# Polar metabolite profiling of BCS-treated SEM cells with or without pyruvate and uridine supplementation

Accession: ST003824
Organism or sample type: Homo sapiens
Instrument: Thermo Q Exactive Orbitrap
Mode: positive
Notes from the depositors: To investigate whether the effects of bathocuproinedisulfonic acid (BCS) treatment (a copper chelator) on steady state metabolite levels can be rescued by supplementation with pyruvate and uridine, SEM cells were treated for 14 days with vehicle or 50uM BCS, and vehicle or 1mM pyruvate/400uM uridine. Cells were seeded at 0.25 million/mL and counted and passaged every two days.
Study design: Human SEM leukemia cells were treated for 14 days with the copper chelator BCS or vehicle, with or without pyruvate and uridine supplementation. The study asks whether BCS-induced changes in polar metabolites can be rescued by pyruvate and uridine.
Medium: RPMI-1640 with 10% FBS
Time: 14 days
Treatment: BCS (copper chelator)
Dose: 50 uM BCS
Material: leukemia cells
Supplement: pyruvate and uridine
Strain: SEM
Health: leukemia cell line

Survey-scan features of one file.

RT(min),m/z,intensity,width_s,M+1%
5.87,147.080,4.4e4,12,-
5.87,160.060,4.3e4,18,-
5.87,277.199,4.2e4,21,-
5.87,203.062,4.2e4,12,-
5.89,263.075,5.4e5,19,13
5.89,130.086,1.9e5,22,-
5.89,150.127,1.3e5,28,-
5.89,459.068,1.2e5,21,-
5.89,243.054,1.0e5,22,-
5.89,647.453,9.5e4,53,-
5.89,339.034,8.0e4,37,-
5.89,115.050,6.2e4,64,-
5.89,232.100,6.0e4,15,-
5.89,152.070,5.5e4,59,-
5.89,198.112,5.3e4,69,-
5.89,438.376,4.7e4,19,-
5.92,156.065,1.6e5,38,-
5.92,189.050,1.5e5,16,-
5.92,106.086,1.3e5,18,-
5.92,460.202,1.1e5,44,-
5.92,372.990,9.3e4,24,-
5.92,188.055,9.0e4,30,-
5.92,240.142,7.8e4,24,-
5.92,300.200,7.1e4,153,-
5.92,400.241,6.9e4,56,-
5.92,391.001,6.8e4,41,-
5.92,761.578,6.7e4,37,-
5.92,198.076,6.6e4,59,-
5.92,118.050,6.4e4,27,-
5.92,186.148,6.4e4,73,-
5.92,297.133,5.6e4,37,-
5.92,123.100,5.2e4,16,-
5.92,184.112,5.2e4,28,-
5.92,270.115,5.0e4,28,-
5.92,800.946,4.3e4,7,-
5.92,258.169,4.2e4,13,-
5.92,685.196,3.8e4,18,-
5.94,630.043,2.2e5,47,36
5.94,788.608,1.4e5,40,-
5.94,340.028,1.0e5,28,-
5.94,139.111,8.3e4,44,-
5.94,242.086,8.0e4,31,-
5.94,313.174,7.5e4,56,-
5.94,113.071,7.2e4,33,-
5.94,98.984,7.1e4,77,-
5.94,852.878,6.8e4,33,-
5.94,837.906,6.7e4,41,74
5.94,294.115,6.2e4,30,-
5.94,276.195,5.6e4,69,-
5.94,403.303,5.5e4,72,-
5.94,515.411,5.3e4,22,-
5.94,153.065,4.8e4,10,-
5.94,116.107,4.7e4,33,-
5.94,177.112,4.6e4,13,-
5.94,199.096,4.0e4,13,-
5.97,206.065,2.7e5,30,-
5.97,224.076,2.3e5,27,-
5.97,118.081,2.1e5,9,-
5.97,410.071,1.6e5,12,-
5.97,172.133,1.4e5,199,-
5.97,170.117,1.1e5,25,-
5.97,168.089,7.3e4,19,-
5.97,96.044,7.1e4,73,-
5.97,247.042,6.9e4,33,-
5.97,221.138,5.8e4,15,-
5.97,259.092,5.7e4,10,-
5.97,400.252,5.5e4,15,-
5.97,344.226,5.4e4,57,-
5.97,212.149,5.1e4,15,-
5.97,101.115,4.7e4,10,-
5.99,127.072,5.8e5,15,-
5.99,231.097,5.6e5,28,-
5.99,189.039,1.1e5,16,-
5.99,200.164,9.6e4,43,-
5.99,202.180,9.4e4,202,-
5.99,290.268,8.6e4,46,-
5.99,227.183,8.5e4,47,-
5.99,295.210,7.9e4,171,-
5.99,338.154,7.1e4,13,-
5.99,358.366,6.9e4,55,-
5.99,281.139,6.4e4,51,-
5.99,230.138,5.1e4,53,-
5.99,186.112,5.1e4,19,-
5.99,107.070,5.0e4,76,-
5.99,297.241,4.8e4,19,-
5.99,216.195,4.7e4,28,-
5.99,252.188,4.4e4,28,-
6.01,247.166,2.9e5,150,-
6.01,162.076,2.7e5,21,-
6.01,131.081,1.5e5,38,-
6.01,187.180,1.4e5,63,-
6.01,194.084,1.4e5,40,-
6.01,370.231,1.2e5,19,-
6.01,363.170,1.1e5,30,-
6.01,137.112,8.7e4,10,-
6.01,219.056,8.1e4,30,-
6.01,126.091,7.2e4,12,-
6.01,228.122,6.4e4,65,-
6.01,196.060,6.1e4,60,-
6.01,356.278,5.8e4,24,-
